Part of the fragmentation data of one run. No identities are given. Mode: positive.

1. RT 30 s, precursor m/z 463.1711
<107.0504, 5>; <120.0804, 2>; <123.0438, 31>; <124.0475, 5>; <127.0390, 3>; <134.0599, 2>; <135.0428, 11>; <148.0390, 6>; <150.0544, 20>; <151.0571, 3>; <152.0704, 62>; <153.0733, 6>; <162.0546, 23>; <163.0575, 4>; <175.0647, 2>; <200.0447, 4>; <226.0850, 4>; <238.0877, 7>; <254.0802, 11>; <266.0769, 4>; <270.0751, 4>; <271.0785, 2>; <272.0914, 59>; <273.0938, 8>; <274.0969, 2>; <284.0908, 100>; <285.0953, 19>; <301.1193, 3>; <326.0975, 2>; <434.1447, 35>; <435.1524, 4>; <446.1436, 4>.

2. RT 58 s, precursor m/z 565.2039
<146.0586, 7>; <185.0362, 4>; <188.0698, 63>; <205.0973, 25>; <221.0384, 8>; <383.0950, 100>; <384.0995, 18>.

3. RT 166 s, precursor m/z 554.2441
<338.1289, 11>; <340.1182, 5>; <366.1295, 17>; <384.1370, 24>; <437.2015, 7>; <465.1990, 4>; <483.2092, 35>; <484.2081, 6>; <554.2431, 100>.

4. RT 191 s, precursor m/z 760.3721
<102.0553, 5>; <161.0939, 2>; <169.1328, 19>; <170.1377, 3>; <171.0760, 12>; <189.0867, 9>; <197.1285, 25>; <198.1305, 3>; <213.0879, 2>; <231.1069, 2>; <247.1283, 7>; <300.1175, 30>; <301.1225, 3>; <318.1292, 40>; <319.1340, 5>; <326.1682, 5>; <344.1812, 100>; <345.1830, 18>; <346.1844, 4>; <389.2007, 7>; <417.1988, 14>; <418.2041, 3>; <443.2467, 4>; <444.2584, 2>; <514.2491, 6>; <613.3170, 4>; <760.3766, 7>.

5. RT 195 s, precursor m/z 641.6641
<70.0670, 8>; <72.0820, 4>; <102.0559, 6>; <129.1015, 7>; <169.0919, 5>; <169.1339, 19>; <173.0939, 11>; <183.0765, 8>; <187.1072, 85>; <188.1078, 4>; <195.1146, 6>; <197.1276, 20>; <201.0861, 19>; <201.1230, 47>; <202.1249, 4>; <223.1078, 6>; <229.1173, 71>; <230.1201, 9>; <240.1336, 5>; <284.1594, 100>; <285.1627, 21>; <296.1980, 6>; <298.1339, 6>; <300.1546, 25>; <301.1544, 4>; <311.1723, 4>; <312.1188, 4>; <330.1313, 6>; <397.2101, 7>; <425.2412, 6>; <429.1989, 10>; <547.7847, 4>; <579.6295, 4>; <605.8236, 7>; <606.8269, 4>; <625.3179, 5>.

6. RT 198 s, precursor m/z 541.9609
<177.0528, 7>; <185.0416, 6>; <203.0522, 15>; <203.1036, 3>; <215.1393, 14>; <231.1003, 4>; <335.0918, 5>; <361.0945, 6>; <379.0990, 100>; <380.1046, 11>; <409.1892, 3>.

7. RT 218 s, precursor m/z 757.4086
<119.0801, 8>; <169.0980, 8>; <183.1488, 37>; <184.1522, 8>; <195.0797, 5>; <202.1175, 4>; <211.1442, 23>; <229.1179, 15>; <230.1127, 42>; <243.1317, 10>; <247.1292, 16>; <282.1799, 10>; <301.1503, 36>; <302.1477, 9>; <325.1558, 7>; <327.1642, 4>; <340.1871, 34>; <341.2017, 5>; <360.2154, 5>; <381.1783, 7>; <383.2265, 4>; <389.0974, 44>; <390.1078, 7>; <398.2037, 9>; <411.2218, 13>; <457.2645, 100>; <458.2664, 31>; <459.2748, 4>; <511.2846, 15>; <528.3032, 39>; <529.3075, 11>; <622.0327, 5>; <640.3294, 14>; <641.3370, 8>; <739.3879, 5>; <757.4110, 32>.

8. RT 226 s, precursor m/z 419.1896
<131.0016, 5>; <149.0137, 6>; <419.1874, 100>.

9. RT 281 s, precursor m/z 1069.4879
<110.0725, 6>; <156.0762, 20>; <157.0769, 4>; <159.0930, 4>; <285.1269, 4>; <342.1614, 8>; <373.1851, 6>; <514.2480, 11>; <515.2372, 4>; <542.2375, 3>; <697.3075, 8>; <714.3353, 5>; <715.3417, 8>; <886.4193, 4>; <1069.4885, 100>.

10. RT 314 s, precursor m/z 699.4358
<247.0842, 5>; <351.1846, 5>; <369.1952, 100>; <370.1974, 19>; <387.2051, 54>; <388.2096, 10>; <699.4382, 11>.

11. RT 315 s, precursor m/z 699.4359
<247.0844, 6>; <351.1833, 9>; <369.1952, 100>; <370.1990, 26>; <375.2208, 5>; <387.2028, 45>; <388.2072, 13>; <699.4336, 9>.

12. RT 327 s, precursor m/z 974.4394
<120.0809, 72>; <121.0842, 6>; <159.0927, 9>; <181.0983, 7>; <200.0696, 12>; <205.0967, 24>; <209.0896, 10>; <271.1476, 5>; <276.1333, 37>; <277.1357, 10>; <299.1412, 24>; <316.1628, 12>; <327.1325, 14>; <328.1642, 20>; <344.1601, 100>; <345.1640, 29>; <356.1609, 20>; <370.1750, 12>; <378.1787, 11>; <384.1579, 8>; <415.1993, 83>; <416.2024, 31>; <574.2656, 5>; <602.2606, 29>; <603.2631, 14>; <619.2861, 20>; <671.3213, 6>; <699.3146, 8>; <700.3134, 5>; <770.3497, 13>; <771.3499, 9>; <928.4393, 10>; <929.4420, 6>; <946.4377, 14>; <947.4462, 6>; <974.4443, 49>.

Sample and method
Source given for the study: food metagenome
Mass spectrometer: maXis
Material: food and beverage
Method: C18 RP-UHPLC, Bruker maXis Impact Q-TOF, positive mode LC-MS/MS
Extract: ethanol
Dataset: Global Foodomics dataset 3500
MassIVE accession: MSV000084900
